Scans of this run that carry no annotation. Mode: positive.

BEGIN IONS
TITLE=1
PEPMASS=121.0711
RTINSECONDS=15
81.049 9
84.069 8
84.081 8
90.948 7
93.048 100
96.072 16
104.993 5
109.078 22
END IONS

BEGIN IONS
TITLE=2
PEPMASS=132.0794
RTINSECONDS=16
87.057 12
87.083 7
90.058 100
114.070 6
116.075 4
132.079 81
END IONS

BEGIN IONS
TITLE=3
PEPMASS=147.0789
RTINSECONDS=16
84.047 100
84.084 12
130.052 18
END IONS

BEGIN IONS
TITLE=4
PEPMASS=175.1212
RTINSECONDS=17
88.080 3
98.063 2
112.088 6
114.060 3
116.072 30
130.100 52
158.093 14
159.079 7
175.122 100
END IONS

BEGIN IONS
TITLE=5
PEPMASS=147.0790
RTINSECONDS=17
84.047 100
84.084 15
130.053 15
END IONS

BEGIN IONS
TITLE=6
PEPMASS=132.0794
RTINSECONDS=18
84.047 6
84.963 4
85.050 6
87.058 17
87.083 4
90.057 80
115.090 3
116.074 7
132.080 100
END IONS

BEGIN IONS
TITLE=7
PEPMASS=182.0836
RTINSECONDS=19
91.057 100
92.060 10
95.052 24
105.050 13
107.051 9
109.070 9
113.965 9
119.052 35
123.046 35
131.980 8
136.077 60
147.050 7
165.060 6
182.084 10
END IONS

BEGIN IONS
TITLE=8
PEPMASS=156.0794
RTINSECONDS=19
82.056 10
83.063 47
93.047 21
95.064 20
110.074 100
156.078 5
END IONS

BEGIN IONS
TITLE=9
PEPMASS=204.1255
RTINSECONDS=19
76.043 5
84.046 29
85.031 100
86.102 6
105.059 7
144.100 10
146.963 6
176.023 5
204.129 10
END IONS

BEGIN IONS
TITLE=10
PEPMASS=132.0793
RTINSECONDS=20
84.048 8
85.052 10
86.062 4
86.099 11
87.058 18
87.083 14
90.058 100
90.079 5
132.080 83
END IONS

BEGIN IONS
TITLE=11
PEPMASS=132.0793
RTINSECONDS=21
84.048 14
84.962 5
85.050 19
86.099 76
87.060 23
87.087 6
90.058 100
102.972 5
108.966 6
113.967 4
115.966 6
123.022 7
132.078 69
END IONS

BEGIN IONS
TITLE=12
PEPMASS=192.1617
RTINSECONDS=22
88.974 39
90.952 20
98.099 100
100.969 35
116.967 36
118.946 62
128.941 21
134.980 21
136.957 21
143.933 20
156.139 28
174.153 45
176.984 19
192.161 23
END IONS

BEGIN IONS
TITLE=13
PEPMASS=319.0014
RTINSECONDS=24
84.048 100
90.950 37
99.952 22
128.990 57
130.052 42
136.958 25
137.048 60
146.996 36
155.978 58
156.986 91
157.974 23
165.062 33
173.989 50
191.994 29
END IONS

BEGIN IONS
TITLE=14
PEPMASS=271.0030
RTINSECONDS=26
84.050 20
90.949 16
110.036 8
119.041 12
137.048 100
138.053 10
139.052 8
139.982 11
148.009 8
155.976 17
157.991 18
171.991 8
173.986 41
201.982 17
END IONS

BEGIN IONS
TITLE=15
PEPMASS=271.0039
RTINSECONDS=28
84.047 19
110.039 7
119.038 8
121.043 6
136.065 7
137.049 100
138.047 9
139.045 4
139.982 7
155.977 14
157.992 14
173.987 21
201.983 6
229.971 5
END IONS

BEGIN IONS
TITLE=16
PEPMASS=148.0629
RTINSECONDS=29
84.047 100
88.972 8
90.947 7
91.056 9
97.011 13
102.059 18
119.049 18
120.055 5
121.966 11
131.064 11
131.959 14
136.952 12
END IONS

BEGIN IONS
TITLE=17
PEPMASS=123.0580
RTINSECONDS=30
80.052 59
96.037 5
96.048 4
98.952 4
123.058 100
END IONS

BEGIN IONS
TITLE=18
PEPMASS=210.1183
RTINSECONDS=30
81.077 5
84.962 11
86.100 100
88.954 4
102.059 8
105.036 11
116.965 10
123.024 4
128.068 4
132.103 25
158.015 8
186.942 6
203.060 7
END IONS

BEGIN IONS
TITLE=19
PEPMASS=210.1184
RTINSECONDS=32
84.088 5
84.960 6
86.100 100
87.101 11
118.945 10
119.035 4
132.103 31
133.108 4
167.090 4
180.027 5
END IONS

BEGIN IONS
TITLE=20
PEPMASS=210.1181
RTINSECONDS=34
79.023 12
84.962 23
86.099 100
98.063 7
113.044 12
118.976 8
132.107 24
134.177 6
135.948 13
137.017 11
186.008 9
192.129 13
192.994 7
END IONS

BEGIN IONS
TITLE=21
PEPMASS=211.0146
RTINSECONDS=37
74.979 9
79.024 14
84.963 11
86.100 100
118.969 10
120.985 18
142.974 8
145.941 8
151.981 10
153.961 12
168.928 7
170.924 11
170.999 7
190.963 12
END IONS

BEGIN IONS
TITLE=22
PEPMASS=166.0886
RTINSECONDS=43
79.058 6
84.962 62
93.073 19
102.972 7
103.057 67
107.051 12
120.082 100
120.981 8
123.950 7
131.065 6
136.956 7
166.089 7
END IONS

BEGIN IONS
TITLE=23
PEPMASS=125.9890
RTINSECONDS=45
84.963 100
98.946 8
102.976 14
106.967 11
120.982 10
END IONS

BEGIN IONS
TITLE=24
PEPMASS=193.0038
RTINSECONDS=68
84.964 27
90.953 14
100.946 14
105.047 22
116.951 16
120.984 23
123.966 100
128.969 19
135.046 14
135.973 15
138.991 16
146.063 18
164.973 19
164.991 18
END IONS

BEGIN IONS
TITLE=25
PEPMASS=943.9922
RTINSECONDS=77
405.823 6
415.903 11
473.396 10
498.772 7
541.662 7
542.183 6
555.710 7
567.328 9
641.529 9
684.710 6
698.898 7
730.010 7
808.079 8
943.994 100
END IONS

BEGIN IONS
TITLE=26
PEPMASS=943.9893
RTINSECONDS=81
249.063 13
257.822 16
318.930 11
368.794 12
383.858 18
409.655 12
463.443 12
556.305 12
594.837 13
645.359 13
686.533 11
765.465 14
780.743 14
943.981 100
END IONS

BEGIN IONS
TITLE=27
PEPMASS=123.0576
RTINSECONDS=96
78.036 5
80.053 100
96.046 13
123.056 97
END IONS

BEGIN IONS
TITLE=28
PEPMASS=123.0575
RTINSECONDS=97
78.035 25
80.051 78
96.048 13
99.004 6
123.058 100
END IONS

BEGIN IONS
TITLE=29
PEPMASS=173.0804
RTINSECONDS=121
84.962 100
87.045 10
90.905 11
90.950 16
102.975 42
103.960 8
118.913 8
120.984 13
122.024 8
129.023 9
130.935 9
140.902 9
149.960 8
151.025 9
END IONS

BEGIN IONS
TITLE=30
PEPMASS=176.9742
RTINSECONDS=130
91.057 100
115.056 12
117.950 12
119.053 67
122.023 19
125.007 14
131.984 13
132.971 13
138.999 15
140.009 13
153.018 16
153.953 12
161.082 14
174.984 12
END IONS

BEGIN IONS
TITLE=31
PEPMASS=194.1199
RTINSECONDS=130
79.058 14
84.960 6
105.047 6
107.052 70
107.963 8
108.037 4
110.977 4
122.087 5
125.967 5
132.960 5
135.046 100
138.933 5
189.047 5
194.118 32
END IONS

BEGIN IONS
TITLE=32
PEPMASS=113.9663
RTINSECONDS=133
90.950 100
100.946 17
108.963 16
110.960 8
END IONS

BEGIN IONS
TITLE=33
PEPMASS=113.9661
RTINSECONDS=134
90.950 100
91.059 4
100.008 6
100.945 9
108.961 57
END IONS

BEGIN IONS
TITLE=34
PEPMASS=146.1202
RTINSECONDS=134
86.100 27
89.941 9
90.951 8
92.059 6
100.081 10
101.998 8
115.056 6
118.068 19
121.969 100
123.959 8
124.973 8
131.964 14
END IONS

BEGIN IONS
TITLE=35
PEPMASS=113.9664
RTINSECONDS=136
74.937 5
79.059 6
90.950 100
106.946 6
108.961 34
113.967 4
END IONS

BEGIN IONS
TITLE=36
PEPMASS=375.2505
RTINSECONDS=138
79.057 16
81.073 9
83.088 36
97.103 28
107.088 26
124.115 15
125.098 30
135.083 20
142.125 20
152.110 14
153.093 13
170.120 100
171.123 8
188.131 9
END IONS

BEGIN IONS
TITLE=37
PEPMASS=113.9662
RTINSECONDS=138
90.950 100
98.072 5
100.947 12
108.961 49
END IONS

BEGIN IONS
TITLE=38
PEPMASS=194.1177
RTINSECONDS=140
76.041 34
83.053 15
91.057 100
92.057 14
103.982 16
107.054 49
108.078 13
115.055 14
124.962 18
129.061 18
134.095 14
135.047 17
150.992 13
194.115 70
END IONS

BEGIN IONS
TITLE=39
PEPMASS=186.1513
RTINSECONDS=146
79.058 15
81.073 100
83.088 5
91.056 5
95.089 9
109.103 4
117.980 7
123.122 11
169.128 7
186.153 4
END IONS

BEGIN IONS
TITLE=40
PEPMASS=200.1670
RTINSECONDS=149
79.057 29
80.061 6
81.073 93
91.060 6
93.072 14
95.088 100
105.045 6
107.090 6
119.090 9
121.101 6
123.081 5
147.116 12
183.139 6
200.166 10
END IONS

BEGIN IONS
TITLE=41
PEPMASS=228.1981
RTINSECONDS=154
79.058 33
80.061 5
81.073 95
83.088 21
85.068 6
91.058 11
93.073 18
95.088 100
105.048 7
105.072 8
107.087 6
109.104 19
123.119 6
193.162 7
END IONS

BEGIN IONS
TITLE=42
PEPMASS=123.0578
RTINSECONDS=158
78.038 12
80.053 78
80.934 11
81.060 11
81.072 6
90.951 20
98.948 14
99.954 8
100.939 12
117.958 30
123.058 100
END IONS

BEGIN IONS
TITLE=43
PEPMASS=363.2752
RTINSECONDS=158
75.030 7
79.057 7
81.073 10
91.058 7
95.089 6
119.000 6
137.012 28
139.026 10
153.004 24
155.022 37
157.000 15
171.016 100
172.019 6
172.995 9
END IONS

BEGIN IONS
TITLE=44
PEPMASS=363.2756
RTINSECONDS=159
79.026 9
81.072 11
93.040 7
109.105 7
121.017 21
123.085 9
137.010 44
153.006 24
153.096 7
155.021 50
156.020 7
157.002 18
171.016 100
189.028 10
END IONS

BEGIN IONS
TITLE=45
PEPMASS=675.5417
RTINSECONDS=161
81.073 6
83.089 5
95.088 7
209.130 6
252.271 19
264.271 13
282.281 100
283.284 22
292.205 8
300.290 5
302.189 6
376.261 44
377.264 11
675.547 5
END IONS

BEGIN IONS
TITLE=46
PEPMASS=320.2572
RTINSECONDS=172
91.056 40
102.093 20
106.067 21
107.975 14
108.983 14
109.105 17
123.077 18
199.940 20
201.930 16
212.968 14
214.946 14
238.185 14
318.243 23
320.255 100
END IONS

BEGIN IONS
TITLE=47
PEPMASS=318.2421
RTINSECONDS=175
84.086 11
86.097 19
91.056 13
98.989 10
105.070 11
129.075 10
133.105 16
138.909 9
159.081 15
181.030 11
188.925 13
256.014 14
316.225 19
318.246 100
END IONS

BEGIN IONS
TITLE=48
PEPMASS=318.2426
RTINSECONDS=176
81.073 15
86.098 11
89.076 12
91.057 42
102.094 11
128.066 17
156.984 15
163.126 11
184.076 19
270.016 13
273.221 12
298.276 11
316.308 15
318.244 100
END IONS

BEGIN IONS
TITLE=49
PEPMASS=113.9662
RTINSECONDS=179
90.950 100
92.952 5
100.948 10
108.961 16
113.965 4
END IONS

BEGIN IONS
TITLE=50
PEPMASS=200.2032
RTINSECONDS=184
81.072 24
84.087 10
88.077 15
91.058 9
95.087 22
96.094 9
97.103 6
102.092 11
119.081 10
123.082 7
130.121 7
137.970 11
158.148 8
200.203 100
END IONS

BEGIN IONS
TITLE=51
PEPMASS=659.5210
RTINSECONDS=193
79.057 36
81.072 100
83.088 27
91.057 20
93.072 31
95.089 68
107.089 26
109.103 49
111.082 10
119.088 15
155.110 21
172.134 17
173.118 20
184.077 17
END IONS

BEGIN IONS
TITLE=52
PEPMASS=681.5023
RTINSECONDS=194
81.022 80
94.028 23
136.076 15
150.091 25
151.097 9
165.114 27
179.131 16
184.076 34
194.117 100
195.121 16
208.133 11
210.112 23
306.246 10
352.249 33
END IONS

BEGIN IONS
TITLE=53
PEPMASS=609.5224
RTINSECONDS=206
79.059 30
81.073 100
83.051 11
83.088 57
91.059 21
93.073 13
95.053 11
95.087 58
107.090 11
109.104 34
111.084 15
155.110 20
173.121 18
184.075 28
END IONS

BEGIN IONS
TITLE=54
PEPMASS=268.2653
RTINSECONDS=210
77.041 11
83.050 20
83.067 11
83.088 63
86.099 15
105.049 13
140.967 14
153.996 10
158.111 13
179.184 10
188.926 11
229.236 13
233.215 15
268.264 100
END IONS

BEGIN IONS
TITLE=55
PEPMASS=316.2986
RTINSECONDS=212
88.078 7
95.087 6
102.093 11
116.111 6
256.266 100
257.270 15
293.755 4
END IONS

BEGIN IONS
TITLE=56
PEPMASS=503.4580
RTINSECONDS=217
79.056 9
81.073 100
84.083 37
93.071 7
95.088 23
110.063 22
123.120 86
364.323 29
365.330 10
402.376 11
430.371 67
431.376 11
432.386 24
503.460 86
END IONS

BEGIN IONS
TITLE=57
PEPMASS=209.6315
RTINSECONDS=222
79.060 29
85.972 30
89.967 100
90.951 30
107.977 35
108.960 33
115.046 24
116.969 23
128.990 29
131.978 29
145.989 62
155.979 27
159.002 33
172.008 57
END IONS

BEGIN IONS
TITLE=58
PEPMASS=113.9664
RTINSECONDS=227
89.958 4
90.950 100
92.951 11
108.962 20
END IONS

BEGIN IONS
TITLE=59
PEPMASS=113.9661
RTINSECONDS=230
74.939 7
90.950 100
100.947 19
108.963 22
109.023 10
END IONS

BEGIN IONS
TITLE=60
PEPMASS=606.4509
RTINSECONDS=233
79.058 5
81.074 7
86.099 52
97.101 6
98.987 7
104.110 41
119.088 4
125.002 43
184.076 100
185.079 9
588.444 5
606.452 10
END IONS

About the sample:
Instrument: maXis
Run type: pooled QC
Study: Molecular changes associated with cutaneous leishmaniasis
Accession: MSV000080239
